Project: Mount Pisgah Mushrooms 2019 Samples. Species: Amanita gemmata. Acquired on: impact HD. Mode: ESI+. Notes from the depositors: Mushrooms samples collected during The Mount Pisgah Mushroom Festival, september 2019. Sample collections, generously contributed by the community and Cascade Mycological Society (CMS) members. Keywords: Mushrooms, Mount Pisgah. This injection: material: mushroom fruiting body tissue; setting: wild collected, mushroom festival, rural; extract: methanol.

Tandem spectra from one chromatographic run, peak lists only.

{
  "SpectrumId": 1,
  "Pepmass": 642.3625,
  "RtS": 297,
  "peaks": {"606.3410": 0.05, "599.4412": 0.04, "598.4388": 0.09, "588.3271": 0.04, "559.3204": 0.09, "558.3169": 0.30, "541.3114": 0.04, "540.3079": 0.13, "377.3102": 0.03, "351.2415": 0.04, "341.2842": 0.03, "340.2827": 0.22, "339.2793": 0.90, "294.0608": 0.06, "232.0763": 0.05, "231.0819": 0.13, "230.0791": 1.00, "220.0193": 0.08, "206.0839": 0.07, "188.0720": 0.28, "187.0877": 0.05, "186.0858": 0.47, "185.0776": 0.06, "170.0598": 0.04, "152.0473": 0.11, "140.0460": 0.07, "127.0069": 0.13, "122.0335": 0.08}
}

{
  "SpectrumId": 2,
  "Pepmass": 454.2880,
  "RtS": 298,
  "peaks": {"435.2824": 0.01, "407.2853": 0.03, "368.2716": 0.02, "336.2433": 0.01, "315.2699": 0.03, "314.2662": 0.23, "313.2628": 1.00, "283.2699": 0.03, "282.2662": 0.15, "265.2393": 0.02, "257.2344": 0.01, "242.2308": 0.02, "239.2209": 0.04, "216.0470": 0.02, "211.0555": 0.02, "198.0323": 0.01, "172.9998": 0.02, "171.0184": 0.07, "154.9873": 0.04, "141.0432": 0.03, "109.0726": 0.02, "98.9545": 0.02, "97.9939": 0.03, "97.0725": 0.02, "95.0557": 0.03, "85.0699": 0.02, "84.0132": 0.05, "81.0378": 0.02}
}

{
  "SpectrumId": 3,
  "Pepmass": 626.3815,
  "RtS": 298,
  "peaks": {"626.3889": 0.06, "624.0367": 0.23, "623.0322": 1.00, "584.3992": 0.08, "583.3961": 0.15, "582.3920": 0.41, "581.3777": 0.07, "580.3776": 0.15, "564.3817": 0.06, "546.3696": 0.07, "541.0040": 0.07, "487.2962": 0.10, "438.3470": 0.12, "366.2911": 0.10, "353.1909": 0.11, "351.2854": 0.08, "349.2654": 0.08, "340.2838": 0.06, "339.2802": 0.15, "335.1797": 0.18, "333.1945": 0.10, "317.1684": 0.07, "293.2730": 0.12, "186.0857": 0.08, "185.0768": 0.24, "172.0741": 0.07, "127.0060": 0.09, "84.0122": 0.06}
}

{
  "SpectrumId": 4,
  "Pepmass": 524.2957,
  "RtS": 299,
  "peaks": {"521.3406": 0.02, "419.2501": 0.02, "353.2777": 0.03, "352.2753": 0.12, "341.2858": 0.03, "340.2830": 0.24, "339.2796": 1.00, "306.2673": 0.01, "265.2385": 0.08, "247.2272": 0.04, "185.0564": 0.04, "184.0534": 0.16, "172.9998": 0.12, "154.9872": 0.17, "149.1089": 0.02, "135.0919": 0.04, "130.0248": 0.02, "121.0744": 0.03, "109.0729": 0.03, "107.0574": 0.02, "106.0216": 0.04, "104.0789": 0.03, "98.9547": 0.09, "97.0715": 0.03, "95.0555": 0.03, "88.0086": 0.09, "83.0543": 0.02, "81.0379": 0.02}
}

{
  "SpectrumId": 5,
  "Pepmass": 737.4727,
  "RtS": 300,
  "peaks": {"737.4721": 0.58, "735.4218": 0.16, "734.3779": 0.11, "695.4413": 0.18, "694.4407": 0.19, "693.4442": 0.34, "692.4444": 0.78, "648.4464": 0.13, "600.5013": 0.25, "599.5033": 1.00, "578.4045": 0.11, "558.3184": 0.12, "450.1293": 0.14, "449.1254": 0.11, "395.2699": 0.22, "359.1736": 0.36, "349.2657": 0.21, "339.2787": 0.20, "337.2637": 0.15, "326.1501": 0.14, "263.2208": 0.19, "200.1098": 0.55, "186.0844": 0.22, "185.0788": 0.16, "184.1147": 0.43, "184.0537": 0.16, "142.0266": 0.23, "84.0130": 0.12}
}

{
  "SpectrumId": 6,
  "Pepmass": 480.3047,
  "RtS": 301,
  "peaks": {"463.3110": 0.03, "461.1944": 0.03, "341.2850": 0.04, "340.2827": 0.24, "339.2793": 1.00, "337.2627": 0.04, "308.2834": 0.07, "294.2747": 0.03, "293.2708": 0.16, "265.2384": 0.06, "247.2252": 0.02, "163.1261": 0.03, "149.1089": 0.04, "139.0876": 0.02, "135.0914": 0.08, "123.0909": 0.02, "121.0745": 0.07, "111.0882": 0.03, "110.0325": 0.02, "109.0735": 0.04, "107.0570": 0.03, "97.0719": 0.05, "97.0349": 0.02, "95.0555": 0.07, "93.0394": 0.03, "83.0539": 0.05, "81.0377": 0.03, "69.0361": 0.03}
}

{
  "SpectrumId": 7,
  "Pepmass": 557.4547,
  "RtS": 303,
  "peaks": {"557.4545": 1.00, "539.4430": 0.09, "521.4320": 0.07, "415.3499": 0.05, "401.3330": 0.05, "387.3176": 0.05, "331.2520": 0.06, "317.2370": 0.07, "303.2203": 0.06, "279.2173": 0.07, "201.1446": 0.05, "189.1431": 0.06, "187.1283": 0.06, "175.1270": 0.11, "173.1114": 0.06, "161.1099": 0.09, "149.1083": 0.05, "147.0934": 0.07, "145.0773": 0.05, "135.0912": 0.05, "133.0760": 0.07, "131.0599": 0.05, "123.0904": 0.05, "119.0588": 0.10, "109.0728": 0.04, "105.0414": 0.07, "95.0551": 0.09, "81.0384": 0.04}
}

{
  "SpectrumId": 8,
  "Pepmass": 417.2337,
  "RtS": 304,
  "peaks": {"415.2602": 0.05, "263.2245": 0.22, "245.2093": 0.07, "186.0838": 0.05, "185.0759": 0.07, "175.1269": 0.06, "163.1262": 0.04, "161.1112": 0.05, "154.9873": 1.00, "151.1255": 0.05, "149.1081": 0.04, "147.0929": 0.12, "135.0918": 0.08, "133.0747": 0.11, "123.0899": 0.10, "121.0743": 0.08, "119.0588": 0.09, "116.9680": 0.04, "111.0506": 0.04, "109.0722": 0.13, "107.0569": 0.09, "105.0410": 0.05, "98.9549": 0.49, "95.0556": 0.27, "93.0384": 0.06, "91.0235": 0.05, "81.0375": 0.16, "67.0203": 0.05}
}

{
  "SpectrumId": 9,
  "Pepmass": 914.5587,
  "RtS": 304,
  "peaks": {"482.3121": 0.04, "481.3081": 0.21, "480.3043": 0.75, "479.2104": 0.01, "464.2986": 0.01, "463.2965": 0.06, "462.2935": 0.24, "420.2514": 0.02, "419.2499": 0.08, "341.2870": 0.03, "340.2831": 0.24, "339.2797": 1.00, "309.2872": 0.02, "308.2834": 0.07, "265.2381": 0.02, "216.0451": 0.06, "198.0337": 0.02, "154.9877": 0.03}
}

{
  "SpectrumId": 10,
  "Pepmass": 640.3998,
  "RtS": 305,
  "peaks": {"640.3923": 0.10, "637.3755": 0.07, "598.4085": 0.09, "597.4101": 0.38, "596.4085": 1.00, "578.4000": 0.07, "501.3114": 0.14, "480.3373": 0.13, "467.3802": 0.09, "466.3775": 0.27, "462.3280": 0.07, "434.3351": 0.08, "407.2896": 0.12, "393.0923": 0.08, "392.3228": 0.06, "377.2983": 0.10, "363.2900": 0.09, "352.2944": 0.06, "351.2924": 0.27, "323.0799": 0.09, "310.2967": 0.10, "292.2878": 0.08, "254.0603": 0.07, "227.0502": 0.09, "186.0851": 0.16, "185.0778": 0.24, "142.0254": 0.09, "127.0076": 0.11}
}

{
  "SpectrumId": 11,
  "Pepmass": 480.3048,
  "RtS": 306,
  "peaks": {"460.3156": 0.01, "341.2863": 0.02, "340.2829": 0.24, "339.2792": 1.00, "337.2623": 0.04, "319.2539": 0.02, "309.2861": 0.04, "308.2839": 0.16, "293.2712": 0.03, "265.2369": 0.05, "216.0446": 0.02, "198.0332": 0.01, "196.0564": 0.02, "172.9992": 0.01, "163.1271": 0.02, "154.9873": 0.05, "149.1090": 0.02, "135.0914": 0.03, "121.0748": 0.03, "111.0894": 0.01, "109.0722": 0.02, "107.0580": 0.02, "98.9548": 0.03, "97.0711": 0.03, "95.0557": 0.02, "93.0402": 0.02, "83.0540": 0.03, "81.0375": 0.02}
}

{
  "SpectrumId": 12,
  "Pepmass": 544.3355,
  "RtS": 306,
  "peaks": {"544.3356": 0.17, "504.3425": 0.02, "495.3020": 0.01, "487.2661": 0.04, "486.2634": 0.26, "485.2601": 1.00, "441.2334": 0.02, "340.2846": 0.03, "339.2800": 0.14, "315.0707": 0.03, "298.0630": 0.02, "297.0594": 0.09, "270.0664": 0.02, "269.0631": 0.10, "252.0548": 0.02, "251.0512": 0.13, "237.0346": 0.06, "228.0339": 0.01, "223.0541": 0.02, "211.0533": 0.06, "210.0223": 0.02, "209.0380": 0.02, "183.0200": 0.03, "165.0441": 0.08, "146.9580": 0.17, "105.0813": 0.02, "104.0783": 0.31, "86.0653": 0.04}
}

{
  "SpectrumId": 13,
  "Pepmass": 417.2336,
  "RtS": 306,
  "peaks": {"415.3015": 0.06, "386.2794": 0.05, "346.1888": 0.11, "345.1854": 1.00, "339.2079": 0.06, "328.1769": 0.10, "327.1733": 0.78, "310.1624": 0.06, "309.1623": 0.33, "263.2251": 0.09, "185.0774": 0.06, "185.0555": 0.10, "184.0525": 0.87, "161.1108": 0.07, "154.9875": 0.30, "133.0762": 0.07, "127.0073": 0.05, "124.9742": 0.21, "109.0722": 0.12, "107.0559": 0.05, "104.0783": 0.25, "99.0139": 0.05, "98.9538": 0.14, "98.0323": 0.06, "95.0561": 0.17, "86.0656": 0.08, "84.0117": 0.07, "81.0368": 0.09}
}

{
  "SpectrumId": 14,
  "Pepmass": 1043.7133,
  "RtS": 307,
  "peaks": {"1043.7125": 0.10, "625.4495": 0.01, "544.3352": 0.04, "524.3586": 0.05, "523.3566": 0.27, "522.3530": 1.00, "521.3388": 0.01, "520.3381": 0.03, "505.3447": 0.02, "504.3411": 0.06, "485.2589": 0.01, "337.2661": 0.01, "185.0569": 0.01, "184.0533": 0.23, "104.0785": 0.14}
}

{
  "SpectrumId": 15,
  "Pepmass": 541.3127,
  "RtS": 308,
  "peaks": {"495.3035": 0.04, "486.2643": 0.15, "485.2605": 1.00, "483.2422": 0.08, "477.2924": 0.05, "459.2814": 0.03, "441.2332": 0.03, "339.2793": 0.18, "315.0714": 0.09, "298.0626": 0.04, "297.0601": 0.22, "270.0667": 0.04, "269.0630": 0.31, "265.0324": 0.03, "252.0540": 0.05, "251.0511": 0.41, "237.0348": 0.17, "223.0543": 0.04, "211.0532": 0.16, "210.0222": 0.08, "209.0363": 0.06, "185.0344": 0.03, "183.0202": 0.09, "180.0086": 0.03, "165.0444": 0.23, "146.9581": 0.23, "104.0784": 0.41, "86.0656": 0.07}
}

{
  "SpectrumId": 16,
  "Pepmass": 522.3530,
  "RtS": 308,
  "peaks": {"522.3522": 0.12, "520.3354": 0.02, "505.3427": 0.01, "504.3412": 0.04, "339.2800": 0.03, "258.0948": 0.02, "185.0560": 0.06, "184.0531": 1.00, "166.0409": 0.01, "124.9736": 0.06, "105.0813": 0.02, "104.0784": 0.25, "86.0655": 0.05}
}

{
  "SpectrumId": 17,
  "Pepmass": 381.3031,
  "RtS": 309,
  "peaks": {"379.3216": 0.02, "364.2934": 0.04, "363.2914": 0.16, "263.2228": 0.02, "186.0859": 0.02, "149.1110": 0.02, "147.0920": 0.01, "135.0917": 0.02, "133.0745": 0.02, "128.0097": 0.01, "123.0917": 0.02, "121.0754": 0.03, "119.0549": 0.06, "109.0735": 0.03, "107.0567": 0.02, "103.0281": 0.04, "102.0260": 1.00, "101.0420": 0.09, "99.0154": 0.02, "95.0558": 0.05, "93.0401": 0.01, "85.0155": 0.01, "84.9973": 0.02, "84.0130": 0.36, "83.0543": 0.02, "83.0285": 0.01, "81.0382": 0.04, "79.0225": 0.02}
}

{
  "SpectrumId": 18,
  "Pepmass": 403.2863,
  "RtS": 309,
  "peaks": {"403.2861": 1.00, "401.2796": 0.02, "387.2805": 0.01, "387.2491": 0.02, "386.2817": 0.03, "382.2849": 0.02, "344.2461": 0.08, "336.2803": 0.02, "308.3222": 0.02, "230.0730": 0.01, "229.0724": 0.02, "203.0672": 0.02, "186.0848": 0.03, "185.0797": 0.08, "184.0536": 0.13, "157.0470": 0.01, "156.0510": 0.02, "146.0581": 0.01, "136.9053": 0.01, "134.0370": 0.01, "130.0459": 0.01, "128.0079": 0.02, "127.0054": 0.03, "125.9996": 0.03, "120.0539": 0.02, "102.0240": 0.01, "93.0405": 0.01, "84.0129": 0.06}
}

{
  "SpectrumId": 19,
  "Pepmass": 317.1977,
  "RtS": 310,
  "peaks": {"317.1971": 1.00, "315.1807": 0.21, "273.1730": 0.14, "255.1595": 0.14, "211.1301": 0.11, "197.1092": 0.07, "185.0765": 0.17, "173.1105": 0.12, "171.0985": 0.11, "170.0512": 0.07, "159.0535": 0.07, "149.1106": 0.11, "139.0855": 0.12, "135.0931": 0.14, "133.0754": 0.18, "131.0616": 0.11, "127.0082": 0.13, "121.0716": 0.21, "119.0566": 0.07, "117.0458": 0.07, "110.0442": 0.07, "109.0753": 0.16, "107.0582": 0.11, "97.9935": 0.09, "95.0547": 0.12, "83.0550": 0.07, "81.0375": 0.12, "79.0202": 0.10}
}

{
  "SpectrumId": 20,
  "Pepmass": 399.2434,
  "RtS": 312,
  "peaks": {"337.1959": 0.04, "319.1838": 0.03, "300.1551": 0.03, "299.1498": 0.14, "270.2647": 0.02, "243.0837": 0.07, "225.0711": 0.02, "200.0581": 0.06, "199.0540": 1.00, "186.0870": 0.03, "185.0773": 0.03, "184.0513": 0.03, "142.9862": 0.29, "128.0073": 0.02, "127.0064": 0.04, "125.9979": 0.02, "124.9732": 0.15, "121.0761": 0.03, "120.0637": 0.02, "119.0572": 0.04, "115.0223": 0.04, "102.0671": 0.02, "101.0668": 0.22, "99.0143": 0.02, "98.9546": 0.36, "84.0135": 0.03, "83.0533": 0.07, "81.0383": 0.03}
}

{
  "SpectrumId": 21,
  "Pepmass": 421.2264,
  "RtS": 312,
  "peaks": {"421.2258": 1.00, "419.1773": 0.01, "377.1965": 0.01, "337.1954": 0.03, "323.1382": 0.01, "322.1349": 0.10, "321.1327": 0.68, "319.1841": 0.01, "277.1034": 0.01, "247.0549": 0.01, "241.1610": 0.01, "222.0413": 0.02, "221.0374": 0.31, "204.0303": 0.01, "203.0258": 0.10, "164.9704": 0.01, "147.9613": 0.01, "146.9577": 0.45, "141.0642": 0.03, "120.9384": 0.01}
}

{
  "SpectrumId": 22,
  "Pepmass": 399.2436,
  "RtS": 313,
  "peaks": {"397.2830": 0.05, "381.3071": 0.04, "355.2006": 0.05, "338.1982": 0.05, "337.1932": 0.11, "319.1832": 0.04, "300.1525": 0.05, "299.1496": 0.15, "271.2677": 0.03, "270.2654": 0.16, "243.0834": 0.06, "200.0593": 0.04, "199.0541": 1.00, "186.0873": 0.03, "185.0780": 0.05, "184.0544": 0.03, "142.9864": 0.47, "135.0921": 0.03, "133.0789": 0.03, "124.9735": 0.28, "121.0748": 0.04, "116.9672": 0.04, "102.0705": 0.07, "101.0667": 0.36, "98.9549": 0.77, "95.0550": 0.04, "84.0136": 0.04, "83.0538": 0.17}
}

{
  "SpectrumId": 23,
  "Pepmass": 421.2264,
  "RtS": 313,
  "peaks": {"421.2260": 1.00, "419.2717": 0.01, "355.2115": 0.02, "337.1947": 0.05, "334.2630": 0.04, "323.1367": 0.01, "322.1367": 0.11, "321.1334": 0.74, "319.1816": 0.03, "247.0546": 0.01, "241.1633": 0.02, "222.0438": 0.02, "221.0375": 0.37, "204.0317": 0.01, "203.0259": 0.12, "185.0786": 0.01, "184.0524": 0.01, "164.9693": 0.02, "147.9629": 0.02, "146.9581": 0.52, "141.0631": 0.05, "123.0295": 0.01, "122.0311": 0.01, "120.9415": 0.02, "105.0415": 0.02, "95.0547": 0.01, "84.0126": 0.01, "81.0391": 0.02}
}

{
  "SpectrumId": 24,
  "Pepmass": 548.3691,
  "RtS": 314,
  "peaks": {"548.3687": 0.17, "531.3584": 0.02, "530.3590": 0.05, "365.2968": 0.02, "258.0948": 0.03, "186.0569": 0.01, "185.0568": 0.06, "184.0532": 1.00, "124.9741": 0.05, "105.0821": 0.01, "104.0784": 0.25, "86.0656": 0.04}
}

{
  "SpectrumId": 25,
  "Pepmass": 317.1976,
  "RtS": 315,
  "peaks": {"317.1977": 1.00, "245.2088": 0.08, "219.1942": 0.04, "189.1441": 0.04, "187.0882": 0.03, "175.1262": 0.04, "163.1242": 0.04, "161.1097": 0.09, "151.0903": 0.04, "149.1089": 0.05, "147.0922": 0.09, "137.0732": 0.04, "135.0936": 0.05, "133.0758": 0.14, "123.0891": 0.08, "121.0745": 0.11, "119.0583": 0.09, "111.0903": 0.05, "109.0732": 0.12, "107.0566": 0.05, "105.0416": 0.05, "97.0724": 0.08, "95.0561": 0.14, "93.0386": 0.05, "91.0227": 0.03, "83.0534": 0.05, "81.0385": 0.09, "79.0230": 0.03}
}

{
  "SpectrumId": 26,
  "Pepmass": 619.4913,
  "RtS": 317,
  "peaks": {"617.3661": 0.02, "616.4052": 0.03, "558.0151": 0.05, "556.3367": 0.02, "541.0078": 0.01, "540.0037": 0.17, "477.9850": 0.06, "475.9875": 0.03, "457.9801": 0.02, "455.9809": 0.03, "415.9620": 0.02, "413.9722": 0.02, "393.9641": 0.03, "391.2713": 0.01, "351.9514": 0.02, "331.9445": 0.02, "323.2354": 0.02, "322.2322": 0.21, "321.2295": 1.00, "320.2157": 0.07, "319.2131": 0.37, "318.2021": 0.02, "317.1976": 0.03, "303.2180": 0.06}
}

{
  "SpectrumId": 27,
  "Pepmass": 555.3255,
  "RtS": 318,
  "peaks": {"537.3129": 0.10, "477.2925": 0.07, "459.2798": 0.07, "435.2797": 0.07, "329.0864": 0.22, "312.0790": 0.18, "311.0756": 1.00, "283.0794": 0.50, "270.0658": 0.08, "269.0628": 0.55, "265.0677": 0.07, "252.0540": 0.10, "251.0514": 0.96, "237.0346": 0.32, "228.0338": 0.08, "225.0690": 0.13, "223.0539": 0.23, "211.0533": 0.21, "211.0198": 0.07, "210.0221": 0.17, "209.0380": 0.15, "199.0504": 0.09, "198.0440": 0.13, "197.0365": 0.21, "180.0083": 0.08, "165.0437": 0.56, "124.0127": 0.07, "102.0256": 0.10}
}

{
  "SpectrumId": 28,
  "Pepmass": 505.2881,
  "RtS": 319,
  "peaks": {"503.3518": 1.00, "503.3039": 0.08, "502.3651": 0.05, "491.3405": 0.09, "473.3357": 0.06, "464.3790": 0.07, "463.3642": 0.21, "462.3646": 0.98, "460.2827": 0.10, "459.2794": 0.49, "447.3517": 0.09, "445.3003": 0.05, "444.3488": 0.05, "441.2694": 0.05, "415.2906": 0.08, "413.2721": 0.08, "336.3152": 0.05, "263.2215": 0.07, "231.0588": 0.25, "211.0513": 0.09, "209.0365": 0.07, "186.0344": 0.06, "185.0785": 0.05, "185.0348": 0.11, "184.0558": 0.05, "139.0250": 0.07, "128.0102": 0.06, "81.0398": 0.05}
}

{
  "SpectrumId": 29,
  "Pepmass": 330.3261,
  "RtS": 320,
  "peaks": {"330.3242": 0.03, "314.3228": 0.02, "313.3188": 0.20, "312.3145": 1.00, "295.3054": 0.04, "294.3029": 0.26, "283.3056": 0.10, "282.3022": 0.63, "270.2629": 0.01, "269.2909": 0.02, "268.2852": 0.10, "253.1799": 0.02, "127.0066": 0.01, "123.0912": 0.02, "110.0763": 0.01, "109.0732": 0.08, "97.0707": 0.04, "96.0585": 0.01, "95.0557": 0.10, "93.0382": 0.01, "83.0542": 0.05, "81.0383": 0.06, "79.0209": 0.01, "67.0205": 0.03, "60.0104": 0.02}
}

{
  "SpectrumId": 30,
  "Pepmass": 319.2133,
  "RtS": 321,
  "peaks": {"319.2119": 1.00, "186.0789": 0.04, "185.0773": 0.08, "177.0672": 0.03, "173.1097": 0.06, "161.1086": 0.03, "157.0792": 0.03, "149.1098": 0.05, "131.0602": 0.04, "127.0071": 0.19, "125.9967": 0.04, "119.0586": 0.03, "111.0519": 0.04, "109.0726": 0.04, "107.0214": 0.06, "97.0356": 0.08, "95.0519": 0.03, "79.0207": 0.05}
}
